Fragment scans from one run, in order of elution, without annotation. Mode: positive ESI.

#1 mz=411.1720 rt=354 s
above 50% of base peak: m/z 411.171
15-50%: m/z 349.228 / 243.162 / 332.217 / 393.163 / 409.258 / 281.265 / 225.122 / 393.293 / 229.112 / 287.199 / 95.081 / 264.191 / 161.090 / 339.714 / 175.118 / 243.117 / 331.214

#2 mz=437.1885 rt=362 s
above 50% of base peak: m/z 341.267 / 437.190 / 421.221
15-50%: m/z 375.240 / 243.173 / 331.216 / 151.097 / 373.219 / 189.164 / 211.111 / 309.259 / 216.143 / 279.188 / 309.164 / 360.257 / 435.282 / 259.149 / 261.182

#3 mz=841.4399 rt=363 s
above 50% of base peak: m/z 443.205
15-50%: m/z 341.267 / 444.207
4-15%: m/z 445.205 / 761.475 / 342.270 / 421.221 / 762.478 / 343.274 / 125.097 / 423.221 / 153.007 / 425.367
below 4%: m/z 507.281 / 422.222 / 467.268 / 377.260 / 429.179

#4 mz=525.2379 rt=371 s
above 50% of base peak: m/z 525.240
15-50%: m/z 375.237 / 445.289 / 401.261 / 419.270 / 331.212
4-15%: m/z 287.185 / 402.322 / 225.149 / 349.233 / 465.247 / 243.164 / 261.191 / 187.039 / 270.174 / 226.156 / 221.143 / 505.385

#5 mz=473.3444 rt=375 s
above 50% of base peak: m/z 473.346
4-15%: m/z 334.165 / 153.093 / 144.079 / 429.311 / 267.145 / 187.093 / 225.136 / 119.086 / 184.074 / 211.137 / 277.221 / 395.350 / 151.109 / 245.189 / 285.179 / 133.088 / 237.222

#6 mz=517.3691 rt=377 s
above 50% of base peak: m/z 517.365
15-50%: m/z 198.035 / 174.094 / 239.102 / 258.156 / 515.815 / 288.197 / 223.090 / 165.126 / 166.090 / 312.218 / 515.364 / 426.304 / 475.309
4-15%: m/z 307.147 / 455.364 / 478.313 / 193.125

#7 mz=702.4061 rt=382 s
above 50% of base peak: m/z 605.424
15-50%: m/z 606.427
4-15%: m/z 607.425
below 4%: m/z 233.070 / 587.406 / 251.079 / 189.038 / 605.289

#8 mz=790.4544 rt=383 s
above 50% of base peak: m/z 693.476
15-50%: m/z 694.478
4-15%: m/z 695.478
below 4%: m/z 696.494 / 173.154 / 771.423 / 774.466 / 675.467 / 580.318 / 520.340 / 386.178 / 690.309

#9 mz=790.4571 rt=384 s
above 50% of base peak: m/z 693.477
15-50%: m/z 694.480
4-15%: m/z 695.487
below 4%: m/z 251.080 / 445.286 / 693.285 / 689.523 / 773.445 / 453.255 / 267.152 / 333.187 / 451.311 / 774.419

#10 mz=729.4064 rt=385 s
above 50% of base peak: m/z 649.449 / 727.456 / 650.450
15-50%: m/z 726.441 / 729.396 / 631.243 / 629.473 / 125.059 / 149.096 / 149.137 / 223.144
4-15%: m/z 323.197 / 431.286 / 502.716 / 247.167 / 538.277 / 619.297 / 177.116

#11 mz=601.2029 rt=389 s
above 50% of base peak: m/z 601.204
15-50%: m/z 381.098 / 479.163 / 517.368 / 479.125 / 487.303 / 519.385 / 233.078 / 255.165
4-15%: m/z 89.068 / 480.176 / 550.507 / 518.376 / 370.257 / 105.037 / 133.102 / 117.089 / 385.243

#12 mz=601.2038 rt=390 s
above 50% of base peak: m/z 601.206
15-50%: m/z 415.256 / 89.060 / 480.157 / 479.172 / 331.226 / 599.362
4-15%: m/z 109.101 / 117.096 / 382.103 / 221.139 / 381.098 / 308.205 / 472.262 / 491.130 / 142.092 / 85.062 / 106.048

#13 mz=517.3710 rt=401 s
above 50% of base peak: m/z 517.364
15-50%: m/z 101.063 / 132.932 / 183.208 / 133.084 / 405.307 / 119.081 / 269.219 / 189.131 / 293.182 / 135.085 / 200.081 / 227.127 / 514.359 / 515.336 / 303.202 / 163.149 / 297.232

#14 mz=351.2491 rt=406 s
above 50% of base peak: m/z 351.249
4-15%: m/z 203.024 / 324.207 / 151.106 / 101.059 / 333.211 / 134.105 / 219.101 / 329.199 / 349.199 / 109.068 / 121.065 / 310.135 / 129.102 / 335.287 / 348.089 / 163.149 / 197.187

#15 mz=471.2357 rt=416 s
above 50% of base peak: m/z 471.235
15-50%: m/z 195.121
4-15%: m/z 93.072 / 125.101 / 333.281 / 347.120 / 391.305 / 243.036 / 447.199 / 242.285 / 173.141 / 351.258 / 392.346 / 445.159 / 142.933 / 313.281 / 253.186 / 131.062

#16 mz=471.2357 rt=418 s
above 50% of base peak: m/z 471.236
4-15%: m/z 391.286 / 203.033 / 391.344 / 469.312 / 324.261 / 393.353 / 97.101 / 109.105 / 289.124 / 332.692 / 389.285 / 394.756 / 237.185 / 173.155 / 229.052 / 156.147 / 160.953

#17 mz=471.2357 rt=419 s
above 50% of base peak: m/z 471.236
4-15%: m/z 391.344 / 133.087 / 392.345 / 455.351 / 142.940
below 4%: m/z 89.062 / 384.289 / 162.105 / 393.347 / 115.110 / 177.120 / 195.122 / 113.140 / 124.983 / 233.093 / 286.280 / 353.131

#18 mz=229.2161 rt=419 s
above 50% of base peak: m/z 229.220
15-50%: m/z 103.077 / 187.101
4-15%: m/z 125.126 / 95.090 / 107.066 / 89.062 / 167.108 / 145.103 / 111.082 / 159.134 / 175.144

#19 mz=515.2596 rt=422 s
above 50% of base peak: m/z 515.261
4-15%: m/z 435.362 / 391.187 / 468.723 / 187.109 / 285.280 / 309.192 / 347.261 / 384.687 / 179.151 / 513.448 / 205.083 / 297.119 / 467.952 / 111.080 / 141.163 / 391.289 / 437.360

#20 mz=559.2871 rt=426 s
above 50% of base peak: m/z 559.289
4-15%: m/z 439.334 / 239.089 / 117.091 / 100.083 / 388.337 / 133.102 / 355.707 / 479.439 / 118.099 / 286.280 / 480.342 / 241.109 / 440.337 / 474.311 / 499.422
below 4%: m/z 195.118 / 239.146

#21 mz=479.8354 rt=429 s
above 50% of base peak: m/z 177.112 / 133.088 / 89.060 / 471.326 / 254.157 / 218.095 / 283.175
15-50%: m/z 362.728 / 377.223 / 188.105 / 197.154 / 333.185 / 362.238 / 145.020 / 147.116 / 241.143 / 413.284 / 465.217

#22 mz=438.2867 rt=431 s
above 50% of base peak: m/z 438.288
15-50%: m/z 133.085 / 89.059
4-15%: m/z 240.148 / 436.281 / 243.142 / 285.156 / 195.101 / 428.800 / 435.204 / 125.135 / 395.727 / 428.289 / 95.090 / 90.067 / 85.099 / 155.096 / 395.347

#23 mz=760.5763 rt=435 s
above 50% of base peak: m/z 678.480 / 677.479 / 760.567
15-50%: m/z 743.549 / 408.280 / 404.226 / 271.200 / 299.179 / 327.198 / 177.113 / 225.004 / 757.317 / 241.248 / 456.351 / 757.476 / 715.439 / 171.080 / 430.972

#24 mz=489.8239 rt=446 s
above 50% of base peak: m/z 489.825
15-50%: m/z 133.085 / 487.817 / 177.114 / 487.329
4-15%: m/z 199.097 / 377.218 / 221.140 / 232.124 / 375.202 / 378.229 / 271.219 / 283.170 / 97.103 / 373.710 / 309.129 / 85.105 / 190.115

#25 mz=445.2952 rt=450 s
above 50% of base peak: m/z 445.294 / 85.100 / 89.060 / 443.314 / 217.043 / 442.457
15-50%: m/z 441.315 / 425.451 / 259.166 / 241.112 / 435.315 / 443.450 / 133.091 / 317.171 / 381.243 / 437.241 / 361.340 / 325.280

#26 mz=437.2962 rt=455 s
above 50% of base peak: m/z 437.298
15-50%: m/z 115.111
4-15%: m/z 116.119 / 173.157 / 191.166 / 117.092 / 435.298 / 435.780 / 103.073 / 347.195 / 101.099 / 367.209 / 274.169 / 290.246 / 173.126 / 215.120 / 117.058 / 129.084

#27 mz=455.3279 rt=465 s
above 50% of base peak: m/z 173.153 / 117.092 / 115.113 / 175.134
15-50%: m/z 233.175 / 81.032 / 116.116 / 214.159 / 231.196 / 371.245 / 349.262
4-15%: m/z 174.159 / 101.096 / 115.076 / 369.259 / 311.210 / 117.120 / 291.218

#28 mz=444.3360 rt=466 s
above 50% of base peak: m/z 117.091 / 115.112 / 175.133
15-50%: m/z 233.175 / 173.155 / 291.222 / 101.097
4-15%: m/z 116.116 / 118.096 / 174.158 / 115.077 / 234.173 / 425.338 / 77.061 / 150.894 / 119.097 / 231.185 / 129.098

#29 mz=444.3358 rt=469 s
above 50% of base peak: m/z 117.091 / 175.133 / 115.113 / 233.172
15-50%: m/z 173.154 / 99.080 / 291.217 / 135.101 / 115.074 / 174.158 / 297.222
4-15%: m/z 245.145 / 234.167 / 343.203 / 221.078 / 233.051 / 275.936 / 142.834

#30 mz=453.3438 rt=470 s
above 50% of base peak: m/z 115.113 / 117.091 / 173.154 / 233.175 / 175.133
15-50%: m/z 115.076 / 81.033 / 291.215 / 116.093 / 289.241 / 117.041 / 176.142 / 387.282 / 407.281 / 159.131 / 451.197 / 349.255 / 99.073

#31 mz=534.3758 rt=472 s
above 50% of base peak: m/z 117.092 / 233.175 / 175.134 / 81.032 / 157.122 / 215.166
15-50%: m/z 115.076 / 99.084 / 173.156 / 371.242 / 331.251 / 332.198 / 115.113 / 149.135 / 411.282 / 407.294 / 302.208 / 159.136

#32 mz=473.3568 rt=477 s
above 50% of base peak: m/z 117.092 / 115.112
15-50%: m/z 175.133 / 233.175 / 173.152 / 291.218
4-15%: m/z 115.077 / 135.102 / 159.141 / 176.118 / 234.178 / 176.140 / 349.253 / 407.302 / 427.296 / 425.316 / 471.335 / 87.046

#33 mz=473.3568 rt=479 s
above 50% of base peak: m/z 117.091 / 175.134 / 173.155
15-50%: m/z 115.112 / 233.175 / 115.076 / 176.133 / 233.148 / 291.211 / 309.231
4-15%: m/z 118.096 / 234.180 / 292.220 / 174.159 / 101.096 / 407.297 / 233.215 / 231.203

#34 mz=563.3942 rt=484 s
above 50% of base peak: m/z 99.081 / 175.135 / 157.123 / 233.178 / 554.699
15-50%: m/z 295.188 / 215.167 / 430.283 / 158.126 / 561.367 / 311.269 / 429.284 / 311.227 / 349.267 / 555.361 / 97.068 / 367.148 / 502.810

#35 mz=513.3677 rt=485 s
above 50% of base peak: m/z 115.112 / 117.092 / 173.152
15-50%: m/z 175.133 / 233.175 / 231.195 / 249.203 / 81.032 / 174.158 / 349.265 / 189.142 / 232.195 / 307.250
4-15%: m/z 115.075 / 116.117 / 101.096 / 195.151 / 133.088

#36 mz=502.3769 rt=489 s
above 50% of base peak: m/z 117.091 / 175.132
15-50%: m/z 115.113 / 173.153 / 233.174 / 115.076
4-15%: m/z 174.158 / 291.221 / 118.097 / 101.096 / 349.256 / 99.083 / 176.134 / 135.102 / 251.185 / 173.116 / 234.179 / 292.220

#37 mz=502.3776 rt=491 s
above 50% of base peak: m/z 117.091 / 175.133 / 115.112 / 233.175 / 173.153
15-50%: m/z 115.077 / 101.094
4-15%: m/z 291.218 / 174.157 / 349.260 / 425.317 / 407.295 / 176.137 / 309.236 / 135.102 / 118.095 / 116.110 / 367.272

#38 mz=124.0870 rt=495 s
above 50% of base peak: m/z 124.086
15-50%: m/z 95.057

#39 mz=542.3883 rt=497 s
above 50% of base peak: m/z 115.112 / 173.153 / 117.091 / 233.174 / 175.132
15-50%: m/z 231.195 / 101.095 / 291.217 / 371.238 / 81.031 / 289.236 / 176.136 / 118.091 / 254.284 / 540.548 / 445.310
4-15%: m/z 387.269 / 243.181

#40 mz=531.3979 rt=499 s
above 50% of base peak: m/z 117.091 / 175.134 / 115.113 / 233.175
15-50%: m/z 173.154 / 118.095 / 291.219 / 349.257 / 101.097
4-15%: m/z 175.159 / 116.117 / 157.123 / 115.072 / 99.080 / 231.193 / 176.133 / 407.301 / 292.227

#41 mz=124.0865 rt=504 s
above 50% of base peak: m/z 124.088
15-50%: m/z 124.108
4-15%: m/z 124.294

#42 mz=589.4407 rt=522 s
above 50% of base peak: m/z 117.091 / 115.112 / 175.133 / 173.154
15-50%: m/z 233.175
4-15%: m/z 291.218 / 115.076 / 101.097 / 231.195 / 174.158 / 407.302 / 234.178 / 116.116 / 349.259 / 176.137 / 118.095 / 159.138 / 97.103

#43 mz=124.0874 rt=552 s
above 50% of base peak: m/z 124.087
15-50%: m/z 123.093
4-15%: m/z 123.067 / 124.225

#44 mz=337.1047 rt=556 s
above 50% of base peak: m/z 337.103
15-50%: m/z 99.119 / 335.213 / 157.118 / 169.005 / 223.134 / 319.284
4-15%: m/z 282.116 / 230.972 / 215.137

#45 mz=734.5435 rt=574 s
above 50% of base peak: m/z 173.154 / 115.112 / 117.092 / 233.178 / 175.135
15-50%: m/z 101.099 / 215.170 / 291.220 / 115.078 / 349.264 / 465.347 / 289.237 / 251.188 / 174.126 / 667.450 / 561.393 / 176.140 / 193.021

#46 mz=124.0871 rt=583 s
above 50% of base peak: m/z 124.087

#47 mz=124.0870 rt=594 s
above 50% of base peak: m/z 124.088
4-15%: m/z 108.056

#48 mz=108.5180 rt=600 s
above 50% of base peak: m/z 98.013
15-50%: m/z 97.009 / 99.012 / 106.007 / 100.019 / 77.999 / 79.016 / 92.007 / 82.999 / 87.008 / 104.938 / 79.993 / 89.949 / 89.964 / 74.935 / 90.946
4-15%: m/z 98.950

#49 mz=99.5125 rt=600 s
above 50% of base peak: m/z 88.022 / 98.004 / 97.008 / 79.021 / 82.024 / 89.000 / 97.030
15-50%: m/z 90.004 / 88.007

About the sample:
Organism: Homo sapiens
Acquired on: maXis
Material: skin swab, upper back
Clinical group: healthy
Time: Week 9
Method: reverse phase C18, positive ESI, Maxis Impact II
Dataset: Lululemon clothes study
Tags: clothes, beauty
